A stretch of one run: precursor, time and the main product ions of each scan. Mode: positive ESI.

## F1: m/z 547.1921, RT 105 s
139.038[2%]
143.107[3%]
175.046[2%]
180.894[2%]
183.102[2%]
233.076[15%]
250.940[3%]
252.081[2%]
275.007[3%]
325.059[2%]
332.879[2%]
337.103[100%]
338.105[18%]
339.107[5%]
354.879[2%]
366.080[4%]
371.062[2%]
389.090[2%]
545.320[2%]

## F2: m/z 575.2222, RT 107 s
149.045[6%]
164.918[6%]
183.108[7%]
234.082[8%]
259.051[6%]
261.108[32%]
337.105[73%]
338.103[13%]
339.222[7%]
358.800[8%]
365.132[100%]
366.137[33%]
388.863[6%]
396.911[8%]
398.958[6%]
403.493[9%]
413.088[6%]
416.034[6%]
422.397[8%]
447.086[6%]
458.964[7%]
478.939[6%]

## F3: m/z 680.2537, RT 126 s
243.107[1%]
337.104[48%]
338.108[10%]
339.099[3%]
365.134[100%]
366.139[18%]
367.136[1%]
368.181[1%]
368.838[1%]
462.950[1%]

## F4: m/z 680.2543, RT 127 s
243.094[1%]
244.087[1%]
337.104[51%]
338.103[17%]
339.111[1%]
365.135[100%]
366.138[29%]
367.146[6%]
399.049[1%]
488.928[1%]
501.301[1%]

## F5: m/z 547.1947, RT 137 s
115.958[3%]
149.056[4%]
211.001[3%]
233.077[14%]
234.079[3%]
240.086[3%]
241.106[3%]
276.876[2%]
285.066[2%]
323.983[3%]
335.953[2%]
337.104[100%]
338.059[3%]
338.107[23%]
339.099[3%]
367.899[2%]
385.962[4%]
404.961[3%]
445.973[3%]
448.032[3%]
459.920[3%]
486.325[2%]

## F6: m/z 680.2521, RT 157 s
243.102[1%]
337.104[41%]
338.107[10%]
339.111[1%]
365.134[100%]
366.137[25%]
367.139[5%]

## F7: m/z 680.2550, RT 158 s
243.102[2%]
337.103[44%]
338.107[10%]
339.111[3%]
365.135[100%]
365.235[1%]
366.093[3%]
366.138[26%]
367.144[3%]
407.030[1%]
479.972[1%]

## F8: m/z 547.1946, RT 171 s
137.090[2%]
197.032[3%]
215.131[2%]
233.076[14%]
234.081[3%]
235.037[2%]
252.039[2%]
258.055[2%]
264.097[2%]
303.086[2%]
314.976[2%]
335.091[3%]
336.064[2%]
337.103[100%]
338.106[25%]
339.106[3%]
351.071[3%]
365.130[5%]
372.814[2%]
396.467[3%]
412.993[2%]
414.092[2%]

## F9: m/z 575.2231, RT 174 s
105.037[11%]
149.056[9%]
227.162[8%]
233.073[8%]
235.134[7%]
261.107[47%]
262.110[13%]
265.031[8%]
277.062[7%]
280.051[8%]
337.103[100%]
338.107[23%]
343.116[8%]
365.131[85%]
366.144[31%]
400.478[9%]
457.691[7%]
461.111[8%]
485.165[7%]
505.051[7%]
529.347[7%]
573.244[8%]

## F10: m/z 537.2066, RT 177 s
151.034[5%]
223.092[18%]
225.108[14%]
227.129[4%]
228.065[5%]
281.107[5%]
281.131[4%]
297.087[4%]
303.083[4%]
304.087[6%]
319.003[4%]
337.101[100%]
338.102[18%]
339.113[6%]
341.050[5%]
355.091[4%]
365.079[4%]
365.134[14%]
371.268[4%]
372.970[5%]
383.917[4%]
409.207[5%]

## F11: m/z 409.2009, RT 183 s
121.063[9%]
125.060[8%]
137.069[10%]
138.990[12%]
141.068[9%]
150.060[10%]
153.053[13%]
183.058[10%]
191.974[11%]
199.041[10%]
201.085[14%]
211.081[11%]
216.064[9%]
253.056[11%]
255.112[9%]
261.024[10%]
265.136[9%]
328.981[8%]
352.181[9%]
391.191[100%]
392.191[17%]
409.195[17%]

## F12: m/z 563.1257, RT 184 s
152.988[4%]
158.996[4%]
160.996[6%]
185.010[4%]
219.018[7%]
237.027[11%]
251.124[100%]
252.129[13%]
261.023[5%]
283.043[4%]
283.145[6%]
295.045[8%]
313.056[11%]
333.047[6%]
337.104[17%]
365.135[13%]
366.136[5%]
403.092[15%]
427.090[9%]
517.118[17%]
518.123[4%]
535.127[5%]

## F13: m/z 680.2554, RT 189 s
181.050[1%]
243.096[2%]
337.102[57%]
338.107[8%]
365.134[100%]
366.138[20%]

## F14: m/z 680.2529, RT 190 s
337.103[55%]
337.160[1%]
338.104[10%]
339.111[1%]
365.134[100%]
365.188[2%]
366.137[22%]
367.139[4%]

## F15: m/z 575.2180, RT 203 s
149.059[10%]
151.068[6%]
181.046[21%]
205.086[6%]
215.067[9%]
261.112[31%]
262.110[8%]
263.126[17%]
265.137[24%]
272.909[7%]
275.086[6%]
300.083[6%]
303.864[6%]
305.139[6%]
335.181[6%]
337.099[100%]
338.107[9%]
365.134[71%]
366.138[14%]
367.139[8%]
507.233[8%]
559.151[6%]

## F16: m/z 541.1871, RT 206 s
149.061[5%]
151.037[5%]
182.060[6%]
195.100[19%]
205.047[8%]
217.084[4%]
235.093[6%]
253.011[5%]
253.143[6%]
267.078[6%]
279.072[6%]
311.075[5%]
329.085[13%]
330.088[7%]
337.099[11%]
365.124[4%]
397.142[5%]
439.158[6%]
479.187[17%]
481.169[7%]
539.259[18%]
541.190[100%]

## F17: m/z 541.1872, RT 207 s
149.060[22%]
163.073[11%]
181.048[27%]
195.101[15%]
219.102[8%]
225.109[11%]
234.081[15%]
235.086[10%]
249.062[11%]
283.125[12%]
285.168[9%]
297.164[9%]
298.181[9%]
329.084[15%]
337.103[27%]
338.107[13%]
365.131[9%]
397.128[11%]
479.185[39%]
481.173[14%]
539.269[16%]
541.188[100%]

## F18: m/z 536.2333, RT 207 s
135.083[9%]
161.059[7%]
163.074[17%]
167.072[8%]
176.071[8%]
181.049[26%]
182.051[12%]
194.083[18%]
195.100[100%]
199.066[8%]
201.090[7%]
223.080[9%]
235.082[11%]
264.007[10%]
267.154[7%]
283.035[8%]
291.126[12%]
309.101[8%]
324.148[7%]
337.102[26%]
365.156[11%]
479.246[7%]

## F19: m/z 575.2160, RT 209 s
105.034[5%]
127.047[5%]
127.076[5%]
149.060[7%]
181.047[18%]
182.059[5%]
209.149[9%]
229.021[5%]
235.060[5%]
261.071[6%]
261.108[29%]
263.128[7%]
265.140[11%]
271.086[5%]
321.157[5%]
337.106[100%]
338.106[9%]
339.109[5%]
365.135[99%]
366.116[7%]
366.144[14%]
401.167[5%]

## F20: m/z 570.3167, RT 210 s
112.048[5%]
147.047[5%]
181.049[7%]
204.075[8%]
217.087[4%]
219.102[5%]
249.111[59%]
250.111[6%]
251.118[4%]
253.146[6%]
255.216[4%]
285.065[5%]
293.134[6%]
295.081[5%]
313.153[6%]
314.101[4%]
325.090[6%]
337.103[4%]
353.203[5%]
390.053[6%]
391.094[5%]
570.320[100%]

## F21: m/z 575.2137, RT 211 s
149.060[7%]
167.040[7%]
170.057[5%]
181.048[8%]
181.081[5%]
225.144[7%]
261.112[14%]
263.123[13%]
265.137[6%]
287.049[7%]
294.136[6%]
307.974[5%]
325.093[8%]
337.103[86%]
338.108[7%]
348.017[6%]
365.133[100%]
366.139[9%]
367.147[8%]
434.966[7%]
485.131[5%]
575.206[52%]

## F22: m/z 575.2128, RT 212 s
149.059[12%]
167.070[10%]
181.051[27%]
208.101[11%]
225.152[10%]
243.157[11%]
244.107[11%]
261.106[38%]
262.108[12%]
263.124[20%]
265.135[14%]
267.152[12%]
293.051[11%]
337.102[66%]
338.103[28%]
361.092[11%]
363.726[10%]
365.138[100%]
366.136[43%]
367.138[10%]
408.165[11%]
575.207[89%]

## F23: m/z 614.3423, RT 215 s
110.071[8%]
121.065[8%]
181.053[21%]
182.045[11%]
233.091[7%]
249.112[21%]
253.133[8%]
254.148[19%]
267.118[9%]
267.157[39%]
268.157[9%]
269.163[14%]
283.195[7%]
284.162[7%]
296.161[8%]
329.153[9%]
345.099[8%]
365.129[9%]
367.138[10%]
370.191[10%]
425.153[7%]
614.344[100%]

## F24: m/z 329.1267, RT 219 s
105.035[37%]
112.092[7%]
129.019[9%]
145.018[12%]
149.059[100%]
160.076[8%]
170.063[7%]
174.979[7%]
181.053[17%]
185.046[7%]
191.104[7%]
203.056[9%]
205.097[9%]
211.068[8%]
215.056[14%]
218.005[7%]
219.025[10%]
229.073[11%]
247.085[17%]
251.095[8%]
285.097[8%]
301.127[11%]

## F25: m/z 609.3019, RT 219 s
127.071[2%]
149.061[1%]
181.042[5%]
182.050[3%]
249.142[2%]
265.146[2%]
267.155[100%]
267.192[3%]
268.159[17%]
280.043[2%]
283.962[2%]
293.136[8%]
295.141[2%]
298.170[2%]
311.087[2%]
337.104[4%]
338.108[3%]
345.983[2%]
365.138[20%]
365.193[2%]
366.141[3%]
403.023[2%]

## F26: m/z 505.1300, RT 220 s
162.028[7%]
181.048[44%]
182.054[5%]
183.052[5%]
197.084[4%]
227.161[5%]
261.113[7%]
267.154[37%]
268.158[6%]
291.038[5%]
293.135[8%]
295.151[4%]
303.068[4%]
304.159[5%]
309.184[4%]
318.063[4%]
337.109[11%]
349.095[4%]
353.059[4%]
474.132[4%]
503.153[4%]
505.126[100%]

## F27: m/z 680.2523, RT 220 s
137.058[1%]
181.048[2%]
325.090[2%]
335.182[1%]
337.053[1%]
337.104[51%]
337.178[1%]
338.106[8%]
339.110[2%]
365.134[100%]
366.138[27%]
367.141[2%]
367.202[1%]
475.135[1%]

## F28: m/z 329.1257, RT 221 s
95.050[7%]
105.033[73%]
123.010[5%]
129.071[5%]
145.063[7%]
147.115[6%]
149.059[100%]
151.039[27%]
161.099[5%]
167.071[6%]
171.061[6%]
177.070[5%]
179.000[9%]
195.086[6%]
206.126[6%]
207.020[5%]
221.071[5%]
245.071[6%]
247.084[13%]
261.121[5%]
271.084[5%]
281.035[5%]

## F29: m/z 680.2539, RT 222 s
133.084[2%]
137.059[1%]
181.050[1%]
337.104[45%]
338.106[9%]
365.135[100%]
365.196[2%]
366.139[24%]
367.145[3%]
367.210[2%]

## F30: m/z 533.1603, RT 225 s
181.050[17%]
211.101[10%]
217.167[10%]
249.111[11%]
263.078[12%]
277.108[11%]
295.145[13%]
307.148[14%]
322.104[10%]
323.178[18%]
325.264[11%]
337.114[23%]
338.109[15%]
341.050[12%]
365.080[14%]
365.138[14%]
366.092[12%]
390.054[10%]
399.080[22%]
413.711[11%]
443.129[11%]
533.161[100%]

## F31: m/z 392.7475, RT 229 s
105.035[100%]
143.107[44%]
150.065[51%]
169.054[42%]
179.069[76%]
181.049[56%]
183.097[43%]
190.063[46%]
195.126[46%]
198.049[45%]
205.076[61%]
209.080[72%]
224.086[64%]
232.081[43%]
233.091[52%]
239.079[88%]
289.095[58%]
293.160[45%]
304.126[46%]
311.076[56%]
318.085[58%]
337.108[95%]

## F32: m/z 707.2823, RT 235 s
142.939[3%]
181.051[5%]
182.056[3%]
211.093[4%]
337.101[4%]
341.346[3%]
350.050[4%]
351.188[3%]
353.226[4%]
355.125[3%]
365.135[100%]
365.190[6%]
366.138[16%]
367.144[3%]
367.203[4%]
379.204[3%]
399.191[5%]
409.217[3%]
465.182[4%]
515.149[3%]
517.172[16%]
705.276[6%]

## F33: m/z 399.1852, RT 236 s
102.090[3%]
155.057[8%]
163.116[3%]
191.073[6%]
192.081[4%]
193.072[12%]
211.088[78%]
212.082[13%]
229.091[100%]
230.093[25%]
231.089[22%]
232.093[5%]
245.071[11%]
246.070[5%]
247.101[94%]
248.103[6%]
249.106[11%]
263.079[12%]
281.085[4%]
319.176[6%]
381.176[14%]
399.187[24%]

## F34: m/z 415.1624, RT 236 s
105.034[3%]
171.034[6%]
177.005[4%]
189.042[9%]
207.048[5%]
209.051[9%]
227.056[46%]
228.054[5%]
229.064[6%]
229.092[10%]
235.082[4%]
237.064[4%]
245.068[100%]
246.070[8%]
247.097[5%]
249.049[3%]
253.124[3%]
261.041[5%]
263.080[72%]
281.089[8%]
291.097[3%]
303.130[4%]

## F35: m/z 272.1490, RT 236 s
82.982[4%]
95.018[4%]
107.050[16%]
121.034[4%]
132.042[4%]
145.011[4%]
152.036[5%]
155.016[3%]
165.038[4%]
171.035[5%]
172.063[36%]
173.068[100%]
174.075[32%]
175.074[6%]
185.103[3%]
191.075[3%]
215.022[7%]
219.013[4%]
221.045[4%]
229.088[11%]
233.064[5%]
254.023[3%]

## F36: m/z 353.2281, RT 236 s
98.975[30%]
107.049[100%]
127.038[9%]
134.996[21%]
158.993[10%]
177.006[20%]
181.010[10%]
189.024[24%]
199.026[17%]
201.087[9%]
207.027[17%]
208.038[12%]
219.013[11%]
221.017[11%]
225.041[14%]
229.093[11%]
291.086[20%]
335.211[18%]
336.188[12%]
351.169[24%]
351.211[13%]
353.228[41%]

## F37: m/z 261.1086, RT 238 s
82.993[6%]
91.055[12%]
98.971[6%]
99.979[6%]
103.056[6%]
105.037[7%]
107.050[100%]
119.017[9%]
133.063[6%]
137.028[7%]
143.018[15%]
145.066[5%]
147.024[6%]
149.029[11%]
161.031[8%]
163.027[10%]
177.057[6%]
183.048[14%]
198.036[10%]
208.049[8%]
209.066[10%]
245.068[8%]

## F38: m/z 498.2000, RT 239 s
107.049[100%]
108.053[19%]
121.068[5%]
133.066[30%]
134.068[11%]
147.080[16%]
161.096[4%]
185.043[4%]
187.112[54%]
188.114[7%]
259.092[9%]
268.095[34%]
281.153[63%]
282.157[16%]
283.161[6%]
299.159[6%]
317.175[4%]
337.099[4%]
416.145[4%]
417.173[11%]
417.672[8%]
498.199[25%]

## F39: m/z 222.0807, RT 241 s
77.041[3%]
94.984[4%]
95.083[4%]
105.033[52%]
106.036[4%]
107.052[4%]
120.062[3%]
121.036[4%]
137.043[4%]
145.016[13%]
149.059[13%]
163.015[5%]
165.061[5%]
181.034[15%]
182.033[8%]
189.008[5%]
199.044[100%]
200.049[10%]
201.044[10%]
207.050[10%]
208.048[5%]
215.020[6%]

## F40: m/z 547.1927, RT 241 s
181.049[12%]
182.054[2%]
185.081[4%]
233.076[12%]
234.078[1%]
335.182[1%]
337.103[100%]
337.199[2%]
338.106[18%]
339.108[2%]

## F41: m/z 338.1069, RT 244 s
99.981[7%]
100.989[9%]
105.034[73%]
106.035[17%]
123.043[7%]
137.014[8%]
149.059[19%]
160.989[35%]
179.002[20%]
181.037[25%]
197.011[38%]
198.016[14%]
199.043[12%]
200.043[13%]
202.018[7%]
207.051[18%]
215.024[100%]
216.026[18%]
219.011[7%]
267.050[9%]
268.060[11%]
286.069[17%]

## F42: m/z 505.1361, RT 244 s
105.034[18%]
178.998[15%]
181.046[14%]
181.080[28%]
197.009[16%]
215.021[100%]
233.038[17%]
233.078[66%]
249.043[24%]
249.144[20%]
267.052[88%]
268.063[15%]
269.088[12%]
285.062[100%]
293.136[29%]
293.162[26%]
294.139[14%]
295.048[99%]
295.148[44%]
296.149[23%]
313.057[74%]
331.029[15%]

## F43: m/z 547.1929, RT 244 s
181.048[3%]
233.077[11%]
234.082[1%]
335.181[4%]
337.103[100%]
338.106[17%]
339.110[2%]

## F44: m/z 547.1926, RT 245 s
181.050[4%]
233.077[14%]
335.183[1%]
337.104[100%]
337.198[1%]
338.108[19%]
339.112[2%]

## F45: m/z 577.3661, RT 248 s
89.060[10%]
133.087[9%]
166.089[3%]
177.109[4%]
178.117[3%]
199.127[2%]
221.143[3%]
233.077[5%]
261.107[5%]
262.112[4%]
265.145[3%]
267.152[5%]
321.168[2%]
324.106[2%]
331.174[2%]
337.103[27%]
338.107[6%]
365.135[100%]
365.188[2%]
366.137[24%]
367.137[5%]
368.148[2%]

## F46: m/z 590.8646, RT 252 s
215.131[7%]
233.075[10%]
239.161[8%]
249.145[9%]
251.157[11%]
277.102[100%]
277.138[41%]
277.176[10%]
278.106[16%]
279.156[31%]
289.140[9%]
323.179[10%]
337.104[74%]
338.103[22%]
360.165[8%]
365.132[72%]
366.140[10%]
447.130[7%]
456.985[7%]
545.203[8%]
553.207[10%]
588.810[7%]

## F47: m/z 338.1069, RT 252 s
105.032[91%]
133.010[46%]
141.054[48%]
147.078[45%]
147.114[44%]
176.050[61%]
177.080[51%]
185.062[63%]
191.056[42%]
191.089[53%]
193.094[41%]
199.046[52%]
199.076[46%]
201.042[64%]
209.084[68%]
211.061[53%]
221.070[42%]
231.088[58%]
233.129[62%]
247.084[60%]
279.119[42%]
319.190[100%]

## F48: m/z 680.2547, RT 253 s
243.097[1%]
335.169[1%]
337.103[52%]
337.196[1%]
338.108[10%]
339.116[1%]
365.134[100%]
366.138[16%]
367.141[4%]
389.655[1%]
677.312[1%]
678.363[1%]

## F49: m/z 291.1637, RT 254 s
155.036[3%]
157.070[7%]
172.940[3%]
173.047[4%]
175.083[11%]
176.082[5%]
177.073[2%]
191.060[3%]
193.092[100%]
194.093[23%]
195.088[17%]
199.044[2%]
209.070[10%]
210.056[2%]
210.078[2%]
213.097[4%]
231.111[6%]
233.110[2%]
255.145[4%]
256.140[2%]
273.152[7%]
274.160[2%]

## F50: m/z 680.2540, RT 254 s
87.041[1%]
335.182[1%]
337.103[42%]
338.106[15%]
339.104[3%]
350.172[1%]
351.210[1%]
363.202[1%]
365.135[100%]
366.140[18%]
367.147[3%]
367.215[2%]
408.115[1%]

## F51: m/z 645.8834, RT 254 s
89.060[11%]
117.095[5%]
133.085[10%]
149.058[100%]
177.108[7%]
183.112[6%]
213.041[6%]
245.161[5%]
254.141[5%]
269.174[5%]
305.125[6%]
315.122[15%]
335.222[6%]
337.097[32%]
365.137[17%]
385.127[5%]
473.157[5%]
556.016[5%]
635.385[5%]
643.236[36%]
644.246[7%]
645.878[6%]

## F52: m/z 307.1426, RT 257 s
81.069[7%]
105.033[7%]
105.073[14%]
124.083[8%]
128.986[6%]
131.980[6%]
139.010[7%]
149.097[6%]
155.040[16%]
157.105[8%]
171.079[6%]
173.048[20%]
178.999[6%]
189.126[6%]
191.057[63%]
197.092[12%]
199.045[6%]
209.070[100%]
210.071[9%]
215.022[10%]
217.150[9%]
227.079[9%]

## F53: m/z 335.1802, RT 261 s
77.041[10%]
84.958[9%]
96.064[14%]
105.032[100%]
106.036[61%]
107.048[27%]
122.058[11%]
123.010[10%]
131.961[10%]
147.122[10%]
149.059[65%]
150.064[70%]
151.063[28%]
158.112[9%]
178.044[10%]
209.060[10%]
220.990[10%]
230.057[11%]
255.080[11%]
313.140[11%]
317.080[14%]
333.251[12%]

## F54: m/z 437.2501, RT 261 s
105.033[19%]
149.056[10%]
168.078[8%]
197.014[16%]
205.053[8%]
211.061[13%]
215.020[27%]
225.041[9%]
229.069[13%]
236.134[8%]
243.114[13%]
247.087[19%]
247.121[9%]
261.100[8%]
261.118[7%]
263.084[8%]
265.094[17%]
267.044[12%]
285.064[11%]
421.158[11%]
435.234[33%]
437.246[100%]

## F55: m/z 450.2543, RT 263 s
111.083[20%]
137.097[21%]
149.061[27%]
197.009[22%]
229.074[36%]
233.044[19%]
247.083[100%]
265.095[68%]
265.141[20%]
277.095[22%]
280.075[18%]
315.106[22%]
326.076[19%]
335.134[22%]
337.118[19%]
344.147[20%]
367.195[19%]
401.180[20%]
415.180[18%]
447.202[21%]
447.279[21%]
450.251[38%]

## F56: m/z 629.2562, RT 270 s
141.070[8%]
151.038[100%]
152.047[13%]
153.048[8%]
153.087[7%]
233.083[11%]
281.153[10%]
319.153[8%]
325.103[9%]
335.191[10%]
336.187[7%]
337.105[11%]
338.107[12%]
343.106[8%]
345.090[8%]
365.138[12%]
368.952[12%]
373.165[8%]
385.217[8%]
394.113[10%]
430.266[9%]
520.087[7%]

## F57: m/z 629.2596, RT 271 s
106.043[10%]
108.053[9%]
133.064[9%]
151.038[100%]
153.050[10%]
181.050[9%]
207.100[9%]
273.103[9%]
289.029[11%]
295.076[10%]
313.099[8%]
328.060[10%]
335.180[14%]
337.108[18%]
338.112[10%]
364.136[9%]
365.210[10%]
391.075[11%]
431.133[8%]
433.211[9%]
463.288[11%]
619.343[9%]

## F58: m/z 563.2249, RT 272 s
91.053[3%]
147.116[3%]
149.056[3%]
207.145[3%]
209.116[4%]
235.078[3%]
249.111[14%]
249.147[4%]
251.160[4%]
263.098[3%]
265.137[3%]
273.156[4%]
290.115[3%]
335.178[13%]
336.182[3%]
337.103[100%]
337.154[4%]
338.101[22%]
349.198[5%]
354.193[3%]
365.147[5%]
366.139[5%]

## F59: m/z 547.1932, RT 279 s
128.060[2%]
149.056[3%]
208.070[2%]
233.074[15%]
234.078[3%]
235.092[3%]
235.130[2%]
251.162[3%]
285.085[3%]
288.992[2%]
291.089[2%]
308.164[3%]
313.017[2%]
317.131[2%]
319.149[2%]
335.184[3%]
337.104[100%]
338.105[19%]
365.140[3%]
459.107[2%]
460.202[2%]
492.245[3%]

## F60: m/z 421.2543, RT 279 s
95.085[8%]
97.035[11%]
127.037[8%]
134.989[12%]
151.072[15%]
161.048[8%]
162.978[11%]
175.093[11%]
201.098[8%]
209.967[8%]
222.062[9%]
227.058[8%]
249.114[12%]
260.159[8%]
262.123[8%]
265.080[9%]
342.238[11%]
355.210[8%]
356.111[8%]
395.119[8%]
419.233[38%]
421.252[100%]

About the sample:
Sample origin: Homo sapiens
MS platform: maXis
Study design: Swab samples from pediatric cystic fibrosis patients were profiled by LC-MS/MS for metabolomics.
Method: maXis LC-MS/MS
Clinical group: pediatric cystic fibrosis
Study: Pediatric CF samples
